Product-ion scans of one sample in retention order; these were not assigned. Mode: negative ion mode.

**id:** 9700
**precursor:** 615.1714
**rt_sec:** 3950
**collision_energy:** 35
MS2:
307.0885 28
427.1824 49
451.1262 39
469.2089 94
471.1853 100
513.2541 35
553.3553 44
570.3058 30
571.4631 35
596.8709 65

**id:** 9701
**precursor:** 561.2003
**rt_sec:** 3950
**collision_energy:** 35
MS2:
318.3912 23
339.2127 22
406.3897 23
485.3620 37
501.2898 50
517.3914 48
518.4037 64
533.5468 42
534.4557 100
543.1608 91

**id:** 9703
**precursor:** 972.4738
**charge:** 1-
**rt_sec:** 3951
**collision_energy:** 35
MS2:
306.1301 100
610.1733 7
695.6658 12
861.7298 16
876.2541 4
911.8314 5
926.3235 4
954.2344 40

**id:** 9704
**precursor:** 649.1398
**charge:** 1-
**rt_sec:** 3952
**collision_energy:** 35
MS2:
435.4255 4
565.8586 9
589.3411 6
605.2830 14
606.3206 100
631.9520 10

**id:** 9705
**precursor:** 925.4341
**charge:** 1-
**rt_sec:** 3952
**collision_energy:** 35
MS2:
544.4434 8
562.1740 15
649.5869 14
794.4161 63
820.4335 6
838.5316 64
863.4387 8
864.6353 7
881.5413 100
907.6879 15

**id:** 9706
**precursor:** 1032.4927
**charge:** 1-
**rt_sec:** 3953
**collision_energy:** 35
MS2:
374.0570 19
831.3523 28
896.7716 23
903.8342 14
906.5182 15
970.5449 56
978.3561 24
996.5525 23
1014.6711 100

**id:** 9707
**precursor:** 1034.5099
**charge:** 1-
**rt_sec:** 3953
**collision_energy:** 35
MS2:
306.1618 100
307.1483 16
356.1454 14
905.6895 30
940.4911 25
954.3378 56
975.4470 29
980.4724 14
998.2704 48
1016.4438 76

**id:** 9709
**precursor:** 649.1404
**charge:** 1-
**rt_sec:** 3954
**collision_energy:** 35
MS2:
190.9815 5
294.9372 4
365.1761 5
465.3618 7
506.3078 6
604.3979 21
605.7886 42
606.4357 100
631.2354 10
632.3238 8

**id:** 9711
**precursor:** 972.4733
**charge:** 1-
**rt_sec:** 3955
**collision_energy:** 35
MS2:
306.0864 100
824.0028 6
910.6880 11
936.3865 4
953.1592 7
954.3660 21

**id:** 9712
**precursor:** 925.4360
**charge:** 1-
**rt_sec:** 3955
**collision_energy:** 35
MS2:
326.3260 7
544.3743 8
562.2802 19
731.5823 4
793.9442 7
794.5949 70
820.5220 5
838.4178 87
881.4977 100
907.5008 23

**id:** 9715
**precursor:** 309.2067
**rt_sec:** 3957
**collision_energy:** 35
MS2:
171.1382 5
229.0697 100
239.2019 11
273.2900 5
291.2195 20

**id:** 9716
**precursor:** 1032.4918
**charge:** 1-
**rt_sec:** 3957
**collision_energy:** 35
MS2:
620.0912 22
860.0858 100
951.5697 69
952.2120 56
957.0698 14
970.1393 23
970.7814 76
996.3777 40

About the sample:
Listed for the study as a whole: Petroselinum crispum, blank sample
Mass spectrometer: LTQ-FT (Thermo Fisher Scientific)
Sample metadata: treatment: cultivation shelf grown; cultivar: Paramount; tissue: shoot; organism: Petroselinum crispum
Study: LC-MS analysis of parsley
Accession: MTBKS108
